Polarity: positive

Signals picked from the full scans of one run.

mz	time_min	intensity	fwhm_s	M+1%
489.741	19.04	4.2e1	5	-
488.733	19.04	3.4e1	7	-
337.814	19.04	3.3e1	20	-
163.937	19.04	2.3e1	8	-
379.833	19.06	3.5e1	5	-
342.813	19.08	5.0e1	4	-
344.806	19.08	4.1e1	6	-
103.962	19.08	3.1e1	15	-
257.850	19.08	2.8e1	9	-
126.966	19.08	2.4e1	8	-
223.062	19.09	3.7e1	9	-
155.966	19.09	2.4e1	6	-
384.837	19.09	5.3e1	5	-
378.834	19.09	4.2e1	13	-
149.025	19.09	2.5e1	11	-
338.816	19.10	2.5e1	4	-
145.926	19.11	6.8e1	9	-
135.941	19.11	3.3e1	11	-
405.741	19.11	3.0e1	2	-
407.747	19.11	2.8e1	8	-
343.806	19.13	5.3e1	6	-
342.807	19.13	4.7e1	8	-
345.806	19.13	3.9e1	12	-
379.837	19.14	4.0e1	6	-
489.735	19.14	3.4e1	4	-
384.830	19.15	4.4e1	3	-
493.748	19.15	3.8e1	11	-
340.813	19.16	3.3e1	3	-
385.831	19.17	5.3e1	4	-
146.953	19.17	3.4e1	12	-
382.837	19.19	6.5e1	8	-
490.736	19.19	2.8e1	4	-
138.970	19.19	2.7e1	16	-
144.961	19.20	4.3e1	17	-
147.951	19.20	3.8e1	5	-
347.808	19.20	2.9e1	10	-
140.952	19.20	4.3e1	15	-
187.982	19.20	2.6e1	4	-
386.835	19.21	4.9e1	15	-
338.809	19.21	3.2e1	11	-
138.969	19.22	3.0e1	13	-
486.742	19.22	2.6e1	5	-
406.745	19.22	2.4e1	3	-
118.943	19.23	3.7e1	6	-
490.745	19.23	2.4e1	4	-
147.930	19.24	4.6e1	5	-
388.831	19.24	2.9e1	6	-
338.805	19.24	2.8e1	5	-
377.836	19.24	2.6e1	6	-
402.748	19.24	2.4e1	5	-
409.751	19.25	2.3e1	6	-
444.756	19.25	2.4e1	5	-
149.931	19.26	4.3e1	4	-
345.812	19.27	4.7e1	7	-
384.838	19.28	5.9e1	7	-
118.945	19.28	3.6e1	12	-
489.740	19.29	4.2e1	15	-
490.737	19.29	3.8e1	3	-
491.741	19.29	3.5e1	3	-
126.966	19.29	2.7e1	14	-
100.964	19.29	2.7e1	4	-
178.989	19.30	2.7e1	17	-
378.829	19.32	3.1e1	5	-
144.963	19.33	3.7e1	6	-
188.973	19.35	3.2e1	12	-
297.860	19.35	2.4e1	4	-
340.811	19.36	3.5e1	7	-
339.807	19.37	4.5e1	3	-
135.945	19.37	2.7e1	8	-
300.862	19.38	3.8e1	3	-
409.745	19.38	2.6e1	4	-
377.839	19.39	3.3e1	6	-
306.885	19.42	2.4e1	5	-
342.811	19.43	4.4e1	5	-
486.741	19.44	3.0e1	3	-
386.831	19.47	4.9e1	3	-
